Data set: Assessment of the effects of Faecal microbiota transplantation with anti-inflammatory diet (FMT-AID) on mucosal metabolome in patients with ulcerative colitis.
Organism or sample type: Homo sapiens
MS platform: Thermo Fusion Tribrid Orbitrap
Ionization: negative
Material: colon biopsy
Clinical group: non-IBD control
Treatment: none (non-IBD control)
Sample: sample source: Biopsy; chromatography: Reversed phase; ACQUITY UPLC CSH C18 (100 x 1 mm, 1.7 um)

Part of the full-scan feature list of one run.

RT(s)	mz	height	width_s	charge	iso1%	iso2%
200	318.1309	1.8e4	28	-	-	-
200	418.9796	1.7e4	46	-	-	-
200	231.0988	1.7e4	16	-	-	-
200	227.8944	1.0e4	57	-	-	-
200	119.9468	9.6e3	69	-	-	-
200	369.8611	8.8e3	62	-	-	-
201	264.1372	5.3e4	14	-	-	-
201	179.9362	2.1e4	75	-	-	-
201	205.9359	2.0e4	96	-	-	-
201	425.9970	1.3e4	43	-	-	-
201	426.0224	1.1e4	89	-	-	-
201	311.8336	8.7e3	50	-	-	-
203	342.0444	1.1e5	66	-	-	-
203	591.1783	3.3e4	21	1	26	-
203	410.0320	1.8e4	44	-	-	-
203	190.8883	1.3e4	121	-	-	-
205	219.0776	1.7e4	16	-	-	-
205	418.0300	1.5e4	50	-	-	-
205	579.0274	1.4e4	332	-	-	-
205	240.0515	1.3e4	67	-	-	-
205	372.9740	1.1e4	59	-	-	-
205	160.9391	1.1e4	192	-	-	-
207	479.9835	1.6e4	14	-	-	-
208	535.1546	1.1e5	7	1	18	-
208	350.0720	9.2e4	11	1	14	-
208	328.0900	7.4e4	11	-	-	-
208	397.0316	7.4e4	11	1	15	-
208	411.9962	7.4e4	11	-	-	-
208	403.0486	6.7e4	11	-	-	-
208	268.0711	5.9e4	11	-	-	-
208	365.0411	4.5e4	11	-	-	-
208	365.0506	4.0e4	11	-	-	-
208	550.1654	3.6e4	9	-	-	-
208	118.9267	3.5e4	455	-	-	-
208	326.0567	3.4e4	11	-	-	-
208	557.1365	3.1e4	7	-	-	-
208	385.0096	2.9e4	11	-	-	-
208	318.0613	2.5e4	11	-	-	-
208	465.0191	2.4e4	14	-	-	-
208	325.0323	2.3e4	11	-	-	-
208	89.0147	2.1e4	32	-	-	-
208	345.0802	2.1e4	11	-	-	-
208	461.9787	2.0e4	11	-	-	-
208	313.0792	2.0e4	11	-	-	-
208	427.0072	1.9e4	9	-	-	-
208	357.1055	1.7e4	11	-	-	-
208	380.0522	1.7e4	9	-	-	-
208	343.0478	1.6e4	53	-	-	-
208	418.0596	1.6e4	11	-	-	-
208	412.0425	1.4e4	11	-	-	-
208	471.0359	1.4e4	14	-	-	-
208	406.9915	1.3e4	16	-	-	-
208	352.0513	1.3e4	12	-	-	-
208	283.0820	1.2e4	7	-	-	-
208	572.1475	1.2e4	7	-	-	-
208	343.0897	1.2e4	7	-	-	-
208	415.0043	1.1e4	9	-	-	-
208	387.0323	1.1e4	7	-	-	-
208	400.0204	1.0e4	9	-	-	-
210	201.0881	3.2e4	12	-	-	-
210	383.1145	2.6e4	11	-	-	-
210	267.0653	2.4e4	11	-	-	-
210	267.1212	2.0e4	9	-	-	-
210	366.9989	1.7e4	9	-	-	-
210	212.9975	1.1e4	80	-	-	-
212	202.1085	4.1e4	27	-	-	-
212	162.9337	1.4e4	76	-	-	-
214	144.0665	9.9e4	32	1	8	-
214	360.1278	3.3e4	27	-	-	-
214	352.8538	1.7e4	71	-	-	-
215	273.0730	1.2e5	12	1	8	-
215	227.0674	4.2e4	11	-	-	-
215	263.0442	3.2e4	11	-	-	-
215	290.0632	3.0e4	12	-	-	-
215	146.9232	2.7e4	96	-	-	-
215	218.9824	2.2e4	108	-	-	-
215	288.1203	1.6e4	12	-	-	-
215	275.8799	1.5e4	92	-	-	-
215	304.0342	1.5e4	20	-	-	-
215	372.9015	1.4e4	71	-	-	-
215	229.8743	1.3e4	92	-	-	-
215	329.1468	9.3e3	14	-	-	-
217	547.1199	7.9e4	12	1	20	-
217	91.0129	3.8e4	34	-	-	-
217	457.2056	1.1e4	7	-	-	-
217	208.9346	1.1e4	89	-	-	-
219	89.0339	2.0e4	11	-	-	-
219	444.1375	1.3e4	9	-	-	-
219	372.1051	9.0e3	16	-	-	-
221	145.9307	1.1e5	108	-	-	-
221	237.0882	7.6e4	18	1	11	-
221	233.9309	3.1e4	98	-	-	-
221	376.1365	2.8e4	12	-	-	-
221	379.0567	2.0e4	48	-	-	-
221	101.9407	1.2e4	101	-	-	-
221	305.0754	1.0e4	11	-	-	-
221	350.1035	8.8e3	12	-	-	-
223	259.1301	4.0e4	35	-	-	-
223	304.1516	2.7e4	34	-	-	-
223	282.0056	2.3e4	30	-	-	-
223	272.9674	1.0e4	46	-	-	-
223	112.9878	8.9e3	9	-	-	-
224	411.0122	4.7e4	12	-	-	-
224	364.0667	1.8e4	12	-	-	-
224	222.9848	1.4e4	69	-	-	-
224	460.9945	1.3e4	11	-	-	-
224	306.1132	1.0e4	12	-	-	-
224	237.9304	9.4e3	96	-	-	-
226	266.0897	9.2e4	11	-	-	-
226	356.1213	8.3e4	12	1	15	-
226	325.0726	4.6e4	12	-	-	-
226	313.0924	4.1e4	12	-	-	-
226	90.9936	4.0e4	30	-	-	-
226	201.1245	4.0e4	30	-	-	-
226	160.0614	3.4e4	11	-	-	-
226	91.0057	3.1e4	9	-	-	-
226	342.1057	2.7e4	12	-	-	-
226	534.1705	2.7e4	14	-	-	-
226	380.0827	1.9e4	12	-	-	-
226	364.0571	1.8e4	9	-	-	-
226	418.0971	1.8e4	71	-	-	-
226	520.2414	1.7e4	7	-	-	-
226	478.9995	1.5e4	9	-	-	-
226	405.1153	1.4e4	16	-	-	-
226	176.9603	1.3e4	89	-	-	-
226	366.0149	1.3e4	11	-	-	-
226	314.1359	1.2e4	21	-	-	-
226	384.0256	1.1e4	11	-	-	-
226	519.1083	1.1e4	9	-	-	-
228	384.0985	6.9e4	9	-	-	-
228	187.1088	5.2e4	25	-	-	-
228	359.1574	3.8e4	32	-	-	-
228	317.0993	2.6e4	12	-	-	-
228	374.1571	1.8e4	18	-	-	-
228	354.1058	1.2e4	9	-	-	-
230	497.1139	3.2e4	9	-	-	-
230	362.0510	1.5e4	59	-	-	-
230	288.1568	1.3e4	27	-	-	-
231	237.0916	8.2e4	16	-	-	-
231	182.0458	6.7e4	12	-	-	-
231	267.0986	3.6e4	16	-	-	-
231	89.0224	1.8e4	23	-	-	-
231	267.0234	1.3e4	14	-	-	-
231	242.1763	9.9e3	110	-	-	-
233	147.0661	3.0e4	16	-	-	-
233	495.1834	1.6e4	11	-	-	-
233	417.2105	1.3e4	27	-	-	-
233	697.2079	1.1e4	16	-	-	-
235	557.1364	1.2e5	9	1	22	-
235	403.0485	8.1e4	16	1	13	-
235	365.0410	7.8e4	12	1	15	-
235	326.0567	6.7e4	11	-	-	-
235	365.0505	6.4e4	12	-	-	-
235	385.0095	5.5e4	12	-	-	-
235	313.0791	4.3e4	11	-	-	-
235	468.1109	3.6e4	11	-	-	-
235	441.0920	3.1e4	16	-	-	-
235	461.9786	2.6e4	14	-	-	-
235	325.0323	2.6e4	18	-	-	-
235	465.0190	2.6e4	18	-	-	-
235	387.0231	2.3e4	14	-	-	-
235	625.1239	2.3e4	9	-	-	-
235	479.9837	2.2e4	14	-	-	-
235	400.0203	2.1e4	12	-	-	-
235	619.1069	2.0e4	9	-	-	-
235	66.7682	1.8e4	12	-	-	-
235	406.9914	1.8e4	12	-	-	-
235	343.0898	1.8e4	12	-	-	-
235	571.1316	1.7e4	7	-	-	-
235	154.9747	1.5e4	27	-	-	-
235	640.1349	1.4e4	7	-	-	-
235	372.1161	1.3e4	11	-	-	-
235	336.0583	1.2e4	9	-	-	-
235	387.0320	1.2e4	12	-	-	-
235	457.2053	1.0e4	9	-	-	-
235	327.0293	1.0e4	12	-	-	-
235	66.7688	1.0e4	9	-	-	-
235	150.0420	1.0e4	9	-	-	-
237	267.0823	6.6e4	12	-	-	-
237	596.1711	6.5e4	7	-	-	-
237	399.1160	5.7e4	9	-	-	-
237	572.1473	5.3e4	9	-	-	-
237	318.0612	4.8e4	14	-	-	-
237	357.1053	3.8e4	14	-	-	-
237	366.9988	3.6e4	11	-	-	-
237	611.1821	3.5e4	7	-	-	-
237	283.0819	3.5e4	12	-	-	-
237	412.0426	3.4e4	12	-	-	-
237	380.0520	2.8e4	12	-	-	-
237	427.0070	2.8e4	12	-	-	-
237	267.0632	2.7e4	16	-	-	-
237	586.1421	2.4e4	7	-	-	-
237	418.0595	2.0e4	14	-	-	-
237	267.0870	1.9e4	11	-	-	-
237	318.1672	1.9e4	30	-	-	-
237	380.0603	1.8e4	41	-	-	-
237	414.1268	1.7e4	7	-	-	-
237	415.0043	1.7e4	11	-	-	-
237	352.0513	1.4e4	14	-	-	-
237	379.0874	9.7e3	9	-	-	-
